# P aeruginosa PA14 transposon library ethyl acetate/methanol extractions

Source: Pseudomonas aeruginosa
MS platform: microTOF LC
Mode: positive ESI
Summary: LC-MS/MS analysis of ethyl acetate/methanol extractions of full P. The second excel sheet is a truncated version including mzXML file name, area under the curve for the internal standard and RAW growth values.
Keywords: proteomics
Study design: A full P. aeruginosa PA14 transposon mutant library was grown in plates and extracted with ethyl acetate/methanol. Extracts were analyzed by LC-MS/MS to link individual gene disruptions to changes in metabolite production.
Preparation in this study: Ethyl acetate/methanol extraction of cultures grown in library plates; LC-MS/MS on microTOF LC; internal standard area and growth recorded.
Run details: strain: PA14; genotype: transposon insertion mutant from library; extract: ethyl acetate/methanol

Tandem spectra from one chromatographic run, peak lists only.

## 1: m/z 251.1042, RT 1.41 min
139.9984,9%
148.9689,8%
188.0652,8%
192.9921,10%
198.9201,5%
206.8696,8%
216.9437,23%
234.9524,100%
235.9430,8%

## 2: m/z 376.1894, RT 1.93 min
70.0678,34%
116.0693,22%
136.0736,69%
155.0862,26%
175.0219,15%
229.1545,37%
233.1268,100%
279.1313,44%
312.1893,47%
313.2011,16%

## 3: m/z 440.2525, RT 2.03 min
70.0663,26%
183.1472,28%
184.1131,29%
195.0775,44%
211.1413,43%
212.1064,100%
229.1552,48%
230.1176,29%
310.1422,23%
327.1666,44%

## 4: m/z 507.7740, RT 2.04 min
110.0700,24%
169.1359,14%
206.1006,14%
217.1180,100%
235.1184,28%
266.1299,31%
314.1763,38%
345.1701,18%
363.1821,25%
491.2375,19%

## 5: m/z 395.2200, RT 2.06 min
110.0731,69%
155.0934,56%
156.0929,16%
208.1021,13%
217.1190,49%
235.1214,13%
249.0983,34%
266.1266,100%
300.1390,12%
328.1462,12%

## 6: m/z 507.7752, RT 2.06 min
110.0686,26%
155.0943,24%
217.1191,100%
237.1163,33%
246.1235,25%
266.1281,28%
314.1729,66%
346.1492,24%
363.1809,62%
474.2065,36%

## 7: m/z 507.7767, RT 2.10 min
110.0730,28%
155.0927,22%
191.0852,25%
217.1192,100%
266.1270,37%
314.1739,81%
345.1693,43%
346.1523,34%
363.1794,43%
474.2129,37%

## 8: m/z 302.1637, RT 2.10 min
70.0676,55%
72.0847,44%
84.0478,30%
130.0512,36%
136.0751,54%
147.0755,32%
169.1331,100%
197.1332,66%
233.1259,61%
244.1316,40%

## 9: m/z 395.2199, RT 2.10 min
70.0680,29%
110.0753,66%
155.0940,89%
181.0937,55%
209.0963,30%
217.1188,52%
249.0984,45%
266.1256,100%
345.1676,32%
363.1720,23%

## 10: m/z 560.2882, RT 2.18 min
169.0960,32%
185.1572,19%
203.1053,36%
217.1241,56%
227.1073,21%
231.1014,33%
245.1186,100%
246.1138,26%
316.1591,18%
360.1984,27%

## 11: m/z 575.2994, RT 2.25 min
217.1343,100%
226.1193,51%
234.1080,20%
245.1289,61%
323.1739,17%
331.1602,81%
332.1678,16%
428.2126,86%
429.2190,19%
575.3055,18%

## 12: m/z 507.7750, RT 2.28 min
110.0733,52%
213.1234,35%
217.1163,100%
237.1169,46%
244.1314,32%
312.1932,48%
314.1692,88%
345.1652,48%
346.1594,33%
474.2127,45%

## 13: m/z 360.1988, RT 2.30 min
70.0674,9%
104.0534,13%
183.1519,7%
229.1568,100%
230.1589,11%

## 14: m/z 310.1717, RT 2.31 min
70.0676,37%
84.0822,31%
120.0810,27%
147.1128,32%
201.1162,17%
217.1307,28%
219.1344,14%
244.1667,100%
245.1649,16%
300.1672,30%

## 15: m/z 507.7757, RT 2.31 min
101.0725,35%
155.0924,38%
181.1019,39%
191.0819,33%
217.1168,100%
266.1269,39%
314.1716,68%
346.1527,57%
363.1813,46%
474.2136,66%

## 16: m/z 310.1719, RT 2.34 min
70.0680,24%
104.0528,25%
120.0826,23%
130.0868,14%
147.1119,35%
217.1344,42%
244.1665,100%
245.1682,20%
254.1296,10%
300.1718,13%

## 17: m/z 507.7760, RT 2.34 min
155.0889,26%
181.0983,38%
191.0832,25%
217.1180,100%
266.1270,47%
314.1743,90%
363.1841,38%
473.2227,28%
474.2101,41%
491.2377,25%

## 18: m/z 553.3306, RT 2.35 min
183.1517,32%
211.1467,40%
212.1030,35%
229.1560,77%
230.1160,100%
231.1158,16%
244.1286,61%
245.1188,28%
325.1896,20%
343.1930,17%

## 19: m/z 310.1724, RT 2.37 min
70.0676,18%
84.0834,15%
104.0562,15%
120.0827,36%
147.1135,41%
217.1343,41%
226.1569,23%
244.1658,100%
245.1613,14%
300.1736,18%

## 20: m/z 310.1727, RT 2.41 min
70.0676,32%
84.0842,18%
104.0541,15%
120.0834,50%
129.1038,16%
130.0872,33%
147.1124,47%
217.1354,52%
244.1682,100%
245.1629,25%

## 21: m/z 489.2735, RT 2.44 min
116.0702,22%
136.0763,54%
183.1492,68%
211.1438,100%
233.1282,88%
261.1222,59%
263.1371,32%
279.1356,35%
374.2043,15%
376.1850,23%

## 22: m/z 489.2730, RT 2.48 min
120.0784,19%
136.0772,32%
183.1464,43%
211.1432,81%
217.1287,21%
233.1312,100%
234.1328,24%
245.1284,26%
261.1176,52%
263.1407,90%

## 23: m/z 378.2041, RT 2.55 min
70.0665,54%
86.0978,41%
157.0614,36%
167.0827,86%
184.1149,23%
195.0806,39%
203.0650,46%
212.1049,58%
229.1529,100%
309.1447,69%

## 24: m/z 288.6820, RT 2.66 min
83.0641,18%
95.0627,21%
110.0720,100%
116.0695,23%
144.0312,11%
178.1350,73%
206.1351,11%
223.1548,63%
251.1499,42%
275.1325,16%

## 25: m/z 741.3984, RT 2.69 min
155.0812,32%
183.1467,21%
217.1337,29%
230.1145,100%
245.1307,15%
337.2263,36%
365.2162,38%
484.2933,37%
512.2877,44%
741.3914,33%

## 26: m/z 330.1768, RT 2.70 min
70.0664,52%
72.0875,30%
120.0829,53%
141.1032,78%
142.1035,35%
169.0992,77%
199.1186,25%
217.1332,100%
270.1621,49%
298.1583,70%

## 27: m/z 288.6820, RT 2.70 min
70.0676,19%
93.0441,20%
95.0634,12%
110.0730,100%
111.0767,12%
116.0684,12%
178.1351,47%
206.1298,13%
223.1541,63%
251.1555,23%

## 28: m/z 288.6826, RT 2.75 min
93.0421,7%
95.0615,7%
110.0723,100%
116.0735,10%
178.1356,56%
179.1390,9%
206.1259,10%
223.1567,54%
224.1601,7%
251.1535,22%

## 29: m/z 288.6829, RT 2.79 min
83.0633,6%
86.0987,6%
110.0736,100%
116.0720,27%
149.1090,6%
178.1331,48%
181.1062,5%
223.1583,50%
224.1543,11%
251.1486,21%

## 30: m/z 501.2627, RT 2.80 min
70.0679,24%
136.0756,21%
155.0802,47%
183.1479,24%
184.0755,20%
213.0889,46%
229.1002,42%
230.1148,100%
233.1273,32%
337.2304,28%

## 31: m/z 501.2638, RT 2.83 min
70.0654,20%
136.0754,19%
155.0823,39%
183.1495,21%
213.0866,30%
230.1130,100%
233.1330,21%
252.1343,18%
261.1260,16%
337.2267,19%

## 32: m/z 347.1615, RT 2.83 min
91.0550,62%
136.0781,82%
263.1262,28%
267.1139,52%
271.1269,40%
272.1409,79%
276.1187,28%
301.1444,41%
310.1499,100%
336.6714,27%

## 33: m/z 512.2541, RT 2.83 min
120.0822,25%
136.0754,100%
217.1316,54%
230.1119,25%
233.1304,35%
284.1343,17%
308.6640,32%
359.2013,63%
381.1864,22%
394.2065,20%

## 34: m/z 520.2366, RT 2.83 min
301.1453,14%
310.1516,24%
391.6804,51%
392.1833,29%
394.1948,32%
394.7007,30%
422.1996,18%
454.2049,15%
475.7291,100%
476.2299,47%

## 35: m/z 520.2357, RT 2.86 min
136.0740,27%
187.0700,23%
272.1338,26%
391.6823,71%
392.1853,41%
394.1987,72%
430.1850,23%
475.7284,87%
476.2259,100%
476.7206,44%

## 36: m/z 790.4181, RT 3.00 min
136.0746,12%
155.0807,12%
229.1543,52%
233.1293,24%
261.1219,12%
286.1784,21%
383.2272,100%
384.2303,20%
530.2941,12%
790.4145,16%

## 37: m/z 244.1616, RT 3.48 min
144.0471,18%
146.0583,15%
158.0606,25%
159.0685,100%
160.0748,26%
172.0781,37%
184.0774,16%
185.0833,22%
186.0597,15%
242.1525,22%

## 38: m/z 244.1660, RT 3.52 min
130.0653,11%
158.0587,34%
159.0690,100%
160.0732,31%
170.0569,6%
172.0754,33%
173.0756,8%
184.0776,41%
198.0910,7%
242.1587,16%

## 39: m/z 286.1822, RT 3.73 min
159.0668,32%
160.0754,11%
172.0727,29%
175.0624,23%
184.0754,68%
185.0798,26%
198.0897,64%
270.1878,49%
284.1702,12%
286.1796,100%

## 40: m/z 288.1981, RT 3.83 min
159.0690,63%
160.0750,21%
172.0737,48%
184.0750,37%
198.0945,14%
199.0981,13%
270.1860,100%
271.1896,47%
286.1824,40%
288.1971,57%

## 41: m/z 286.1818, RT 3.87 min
159.0697,90%
162.0586,19%
172.0772,25%
175.0623,30%
183.0644,21%
184.0738,65%
185.0865,24%
186.0747,19%
198.0913,61%
286.1786,100%

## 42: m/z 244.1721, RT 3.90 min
130.0626,4%
159.0683,82%
160.0723,4%
172.0753,17%
173.0809,4%
175.0621,3%
184.0761,26%
185.0827,9%
242.1556,14%
244.1713,100%

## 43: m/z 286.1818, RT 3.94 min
158.0631,14%
159.0668,65%
160.0776,16%
175.0675,15%
183.0653,16%
184.0733,47%
185.0842,13%
186.0623,18%
198.0898,46%
286.1800,100%

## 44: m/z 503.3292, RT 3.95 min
242.1563,3%
243.1520,4%
244.1696,100%
245.1718,13%
260.1645,29%
261.1726,5%

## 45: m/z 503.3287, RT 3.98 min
243.1535,5%
244.1710,100%
245.1591,8%
246.1544,5%
260.1625,39%
261.1711,14%
327.8752,7%
332.3920,5%
345.9024,8%
448.7936,6%

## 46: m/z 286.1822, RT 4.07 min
158.0592,19%
159.0680,71%
162.0569,28%
172.0771,18%
175.0631,26%
183.0669,17%
184.0740,30%
185.0801,18%
198.0918,42%
286.1807,100%

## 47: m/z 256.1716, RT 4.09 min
146.0566,85%
159.0696,97%
160.0755,33%
162.0574,42%
172.0838,35%
174.0534,44%
175.0651,54%
184.0772,100%
186.0575,82%
188.0739,30%

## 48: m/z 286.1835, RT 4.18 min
158.0603,22%
159.0682,43%
162.0526,13%
172.0775,15%
183.0712,13%
184.0767,42%
185.0813,15%
186.0652,9%
198.0929,53%
286.1806,100%

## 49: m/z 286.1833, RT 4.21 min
158.0598,19%
159.0681,37%
162.0554,11%
172.0748,17%
175.0611,12%
183.0687,13%
184.0762,46%
186.0797,12%
198.0916,56%
286.1814,100%

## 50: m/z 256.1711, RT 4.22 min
147.0697,18%
159.0669,74%
172.0776,17%
175.0638,100%
184.0746,54%
185.0834,23%
186.0543,67%
188.0733,37%
200.0707,14%
256.1705,39%

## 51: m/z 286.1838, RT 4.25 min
158.0603,14%
159.0682,47%
162.0569,18%
172.0759,16%
175.0632,16%
183.0691,15%
184.0766,47%
185.0815,15%
198.0925,55%
286.1816,100%

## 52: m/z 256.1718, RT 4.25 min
146.0601,14%
159.0695,100%
172.0774,55%
173.0813,19%
175.0652,70%
176.0692,17%
184.0759,62%
185.0824,33%
186.0579,53%
256.1696,35%

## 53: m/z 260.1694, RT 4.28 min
146.0617,4%
147.0686,10%
175.0648,42%
176.0670,6%
188.0716,8%
189.0767,2%
260.1681,100%

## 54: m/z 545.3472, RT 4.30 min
270.1911,18%
271.1856,7%
272.2015,58%
273.2059,18%
274.1853,14%
284.1974,7%
286.1797,100%
287.1806,23%
288.1954,60%
289.1979,8%

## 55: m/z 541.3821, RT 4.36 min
270.1869,100%
271.1892,13%
272.2006,61%
273.2032,11%

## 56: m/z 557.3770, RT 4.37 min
270.1848,100%
271.1869,24%
272.2010,91%
273.2034,16%
286.1797,70%
287.1895,9%
288.1978,66%
298.2014,7%
300.1998,5%
441.8003,7%

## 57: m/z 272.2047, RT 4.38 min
159.0697,44%
160.0721,5%
168.0813,3%
172.0772,20%
173.0803,4%
184.0771,27%
185.0830,13%
186.0899,5%
270.1876,41%
272.2032,100%

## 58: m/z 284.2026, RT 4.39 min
158.0618,25%
159.0678,91%
162.0568,31%
172.0783,30%
175.0621,24%
183.0682,33%
184.0762,82%
185.0813,25%
198.0935,100%
284.2028,54%

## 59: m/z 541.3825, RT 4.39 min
270.1863,100%
271.1904,21%
272.2012,77%
273.2050,9%
274.2112,3%

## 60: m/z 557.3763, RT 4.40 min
270.1840,100%
271.1860,17%
272.2028,89%
273.2074,14%
284.1840,4%
286.1782,32%
287.1871,10%
288.1976,79%
289.1950,15%
306.8933,4%

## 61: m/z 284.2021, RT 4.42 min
158.0601,23%
159.0681,49%
162.0573,24%
172.0770,23%
175.0623,16%
183.0693,24%
184.0771,83%
185.0835,19%
198.0926,100%
212.1079,17%

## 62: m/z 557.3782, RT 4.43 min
270.1861,100%
271.1885,15%
272.2011,89%
273.2021,13%
286.1796,49%
287.1838,9%
288.1966,53%
289.1982,10%
290.2079,4%
420.8195,3%

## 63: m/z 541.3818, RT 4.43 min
270.1858,100%
271.1909,15%
272.2024,69%
273.2059,9%
286.1793,4%

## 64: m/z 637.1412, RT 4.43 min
175.0610,51%
260.1670,97%
276.9317,45%
288.2038,21%
294.9427,56%
299.9939,18%
307.0075,26%
333.9935,26%
459.1145,33%
536.0886,100%

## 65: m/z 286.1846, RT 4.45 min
158.0611,13%
159.0693,79%
162.0558,24%
172.0759,23%
183.0686,18%
184.0760,52%
185.0830,12%
186.0866,15%
198.0917,61%
286.1815,100%

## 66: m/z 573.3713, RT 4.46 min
172.0740,5%
226.1216,3%
284.1956,6%
286.1794,100%
287.1821,26%
288.1949,42%
289.2009,17%

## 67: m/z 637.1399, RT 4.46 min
260.1614,86%
261.1691,34%
276.9344,30%
289.0096,23%
294.9445,48%
333.9876,38%
459.0979,31%
492.1201,23%
536.0894,100%
537.0881,38%

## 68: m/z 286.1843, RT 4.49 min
158.0611,9%
159.0692,100%
162.0552,18%
172.0767,22%
175.0625,16%
184.0766,32%
186.0879,23%
198.0909,36%
199.0962,10%
286.1808,52%

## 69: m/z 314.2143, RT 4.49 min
159.0701,33%
162.0539,15%
172.0749,60%
175.0635,25%
184.0721,39%
185.0840,19%
188.0708,21%
196.0742,15%
312.2024,24%
314.2108,100%

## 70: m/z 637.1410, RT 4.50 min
260.1663,100%
261.1570,14%
262.1605,15%
276.9319,38%
289.0101,21%
294.9441,24%
307.0208,15%
333.9929,16%
536.0939,78%
537.0962,18%

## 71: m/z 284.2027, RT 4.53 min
159.0688,78%
160.0759,9%
172.0759,29%
173.0816,9%
175.0636,9%
183.0700,9%
184.0771,27%
198.0930,25%
199.0956,8%
284.2008,100%

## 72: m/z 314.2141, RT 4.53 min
158.0656,23%
159.0690,68%
162.0574,25%
172.0796,24%
174.0607,19%
176.0661,15%
184.0764,66%
186.0927,23%
198.0904,33%
314.2127,100%

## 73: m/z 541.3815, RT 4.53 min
270.1869,100%
271.1892,17%
272.2025,72%
273.2056,8%

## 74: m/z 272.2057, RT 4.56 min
159.0703,49%
160.0729,6%
168.0819,4%
172.0777,22%
173.0820,7%
184.0775,27%
185.0838,15%
186.0907,6%
270.1875,43%
272.2042,100%

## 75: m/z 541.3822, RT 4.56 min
270.1863,80%
271.1892,12%
272.2023,100%
273.2032,12%

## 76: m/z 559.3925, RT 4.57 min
270.1870,53%
271.1883,9%
272.2029,100%
273.2056,14%
288.1971,75%
289.1983,14%
298.2202,3%

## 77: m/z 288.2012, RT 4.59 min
158.0608,6%
159.0700,62%
160.0721,4%
162.0567,14%
172.0767,12%
173.0812,3%
175.0637,8%
186.0923,17%
270.1871,3%
288.1991,100%

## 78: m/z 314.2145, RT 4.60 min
158.0600,21%
159.0690,54%
160.0756,17%
172.0764,44%
174.0571,13%
184.0758,25%
185.0822,16%
198.0886,12%
296.2045,18%
314.2130,100%

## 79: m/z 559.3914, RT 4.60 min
270.1841,51%
271.1913,4%
272.2019,100%
273.2076,11%
274.1743,6%
288.1988,82%
289.1988,13%
298.2168,16%
299.2321,5%
554.1166,3%

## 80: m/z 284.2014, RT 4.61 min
146.0601,25%
159.0701,100%
162.0569,36%
172.0754,20%
175.0637,59%
184.0762,39%
186.0622,45%
188.0736,23%
198.0957,25%
284.2009,76%

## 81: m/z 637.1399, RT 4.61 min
260.1667,87%
261.1650,24%
276.9348,21%
294.9391,39%
307.0228,21%
333.9919,19%
334.9938,20%
492.1260,16%
536.0897,100%
537.0892,39%

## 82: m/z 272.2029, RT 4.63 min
147.0675,5%
159.0684,30%
172.0762,15%
175.0657,16%
184.0764,27%
185.0835,12%
186.0855,8%
188.0752,5%
270.1866,40%
272.2021,100%

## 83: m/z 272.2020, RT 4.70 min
130.0675,2%
159.0683,34%
160.0704,7%
172.0765,19%
175.0639,18%
184.0759,23%
185.0838,18%
188.0749,9%
270.1855,37%
272.2002,100%

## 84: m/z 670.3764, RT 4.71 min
147.0688,22%
211.1344,31%
260.1591,17%
315.1016,98%
333.1133,28%
381.2576,100%
409.1700,36%
503.2510,40%
527.3245,45%
555.2420,16%

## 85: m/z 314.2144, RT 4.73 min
158.0595,18%
159.0680,67%
162.0542,16%
172.0752,48%
173.0805,14%
175.0607,14%
183.0698,13%
184.0765,61%
296.2044,14%
314.2116,100%

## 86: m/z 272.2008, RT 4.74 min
147.0693,4%
159.0674,37%
160.0702,8%
172.0752,15%
175.0614,17%
184.0773,20%
185.0873,6%
188.0721,7%
270.1829,48%
272.1996,100%

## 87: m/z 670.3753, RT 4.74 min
85.0293,24%
211.1288,46%
305.1306,23%
315.1053,100%
333.1201,25%
381.2589,55%
391.1475,30%
409.1690,24%
503.2523,36%
527.3068,30%

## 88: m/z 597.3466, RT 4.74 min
159.0701,7%
221.1051,8%
296.2028,16%
298.2164,100%
299.2142,21%
300.1838,6%
312.1946,18%
314.2111,20%
391.1739,7%
561.2914,6%

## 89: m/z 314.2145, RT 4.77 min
158.0596,14%
159.0678,72%
162.0547,13%
172.0756,49%
173.0791,11%
175.0619,17%
184.0742,25%
198.0929,16%
296.2007,17%
314.2122,100%

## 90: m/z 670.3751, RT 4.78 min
85.0281,20%
245.0325,20%
263.0451,19%
315.1053,53%
333.1158,20%
381.2586,100%
409.1770,20%
503.2505,27%
527.3203,28%
537.2170,19%

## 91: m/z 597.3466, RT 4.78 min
159.0685,4%
298.2161,100%
299.2198,16%
314.2116,11%

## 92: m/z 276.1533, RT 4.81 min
130.0674,4%
146.0656,11%
147.0743,5%
175.0624,51%
176.0681,9%
188.0705,10%
189.0802,8%
202.0910,10%
273.2156,5%
274.1819,100%

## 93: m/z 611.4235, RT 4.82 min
191.0222,6%
212.1000,6%
225.1135,8%
296.1977,29%
298.2159,100%
299.2214,10%
300.2263,7%
314.2099,63%
315.2095,9%
410.0751,6%

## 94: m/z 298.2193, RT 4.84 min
159.0692,49%
160.0753,11%
172.0771,48%
173.0813,14%
184.0733,27%
198.0907,16%
210.0881,16%
211.0963,9%
296.2021,42%
298.2179,100%

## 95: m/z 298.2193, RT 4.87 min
159.0682,41%
160.0723,6%
172.0757,41%
173.0840,7%
184.0753,12%
185.0864,8%
186.0898,6%
210.0921,7%
296.2026,9%
298.2177,100%

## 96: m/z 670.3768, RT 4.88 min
85.0307,36%
203.0209,25%
245.0279,29%
315.1057,86%
357.1984,29%
381.2637,100%
391.1634,29%
503.2439,42%
527.3209,38%
537.2277,35%

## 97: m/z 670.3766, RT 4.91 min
171.1366,38%
211.1314,37%
245.0326,31%
263.0461,36%
315.1046,89%
381.2585,100%
409.1713,49%
503.2507,34%
527.3172,48%
537.2214,47%

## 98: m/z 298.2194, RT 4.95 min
159.0679,31%
172.0740,28%
173.0832,4%
184.0767,39%
185.0815,16%
186.0886,7%
198.0892,5%
210.0891,8%
296.1999,9%
298.2182,100%

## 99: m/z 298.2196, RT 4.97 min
159.0683,56%
160.0702,5%
168.0807,6%
172.0766,30%
184.0769,36%
185.0840,20%
186.0885,6%
198.0895,7%
296.2019,11%
298.2171,100%

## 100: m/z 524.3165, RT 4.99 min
71.0511,24%
169.0520,28%
187.0611,28%
203.0277,25%
211.1311,100%
245.1058,45%
263.0458,34%
263.1185,28%
357.1889,94%
381.2566,81%
